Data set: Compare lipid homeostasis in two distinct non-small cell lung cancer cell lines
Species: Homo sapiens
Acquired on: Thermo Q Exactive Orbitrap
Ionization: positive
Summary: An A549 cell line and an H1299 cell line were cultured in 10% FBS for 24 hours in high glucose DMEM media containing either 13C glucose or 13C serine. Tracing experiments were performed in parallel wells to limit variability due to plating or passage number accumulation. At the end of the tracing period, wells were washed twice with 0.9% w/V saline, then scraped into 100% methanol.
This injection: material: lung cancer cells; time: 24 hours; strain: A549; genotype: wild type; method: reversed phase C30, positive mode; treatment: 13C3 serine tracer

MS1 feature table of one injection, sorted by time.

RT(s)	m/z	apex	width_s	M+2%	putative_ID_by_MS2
1864	702.645	5.3e6	17	-
1879	742.682	2.5e6	314	-
1879	354.285	1.9e6	663	-	C17H40NO6+
1879	758.677	1.2e6	126	-
1879	671.609	8.3e5	96	-
1895	211.031	5.7e5	238	-
1899	728.703	5.0e5	33	-
1911	702.645	5.0e6	32	-
1914	404.235	5.7e5	20	-
1919	800.724	5.9e5	29	-
1920	387.216	5.7e5	59	-
1925	762.702	1.1e6	120	-
1925	645.630	7.4e5	14	-
1933	271.220	1.3e6	716	-
1941	371.315	1.3e6	423	-
1944	730.570	5.1e5	7	-
1947	695.644	5.0e5	15	-
1949	253.078	2.0e6	316	-
1949	1042.949	8.7e5	121	-
1952	658.623	7.3e5	83	-
1974	237.083	2.2e7	320	-
1975	680.639	6.5e5	9	-
1975	1011.908	5.5e5	35	-
1996	255.243	1.2e6	871	-
1996	745.657	7.6e6	99	-
1996	724.605	4.8e6	172	-
1996	759.673	3.3e6	53	-
1996	370.201	3.1e6	110	-	C22H28NO4+
1996	725.688	2.6e6	41	-
1996	239.248	2.5e6	127	-
1996	743.681	2.4e6	92	-
1996	338.341	2.4e6	432	-	C22H44NO+
1996	209.201	1.9e6	250	-
1996	739.703	1.5e6	26	21
1996	369.383	1.2e6	171	-
1996	231.093	1.1e6	372	-
1996	1005.857	9.8e5	88	-
1996	705.633	8.3e5	120	-
1996	689.638	7.5e5	98	-
1996	385.329	6.6e5	42	-
1996	614.484	5.4e5	19	-
2006	411.047	5.3e5	42	-
2008	517.256	5.3e5	119	-
2009	383.204	8.0e5	175	-
2022	723.602	9.3e6	133	-
2022	707.606	2.4e6	106	-
2026	775.711	1.6e6	193	-
2032	774.708	3.1e6	172	-
2043	702.647	6.3e6	163	-
2043	895.648	1.5e6	133	-
2043	399.178	5.1e5	46	-
2049	708.609	1.3e6	87	-
2049	741.578	1.0e6	73	-
2049	719.606	8.4e5	35	-
2050	710.713	8.0e5	172	-
2056	726.711	1.0e6	71	-
2064	739.574	6.3e6	73	-
2064	744.662	1.5e6	72	-
2077	533.230	5.8e5	61	-
2083	727.713	5.2e5	72	-
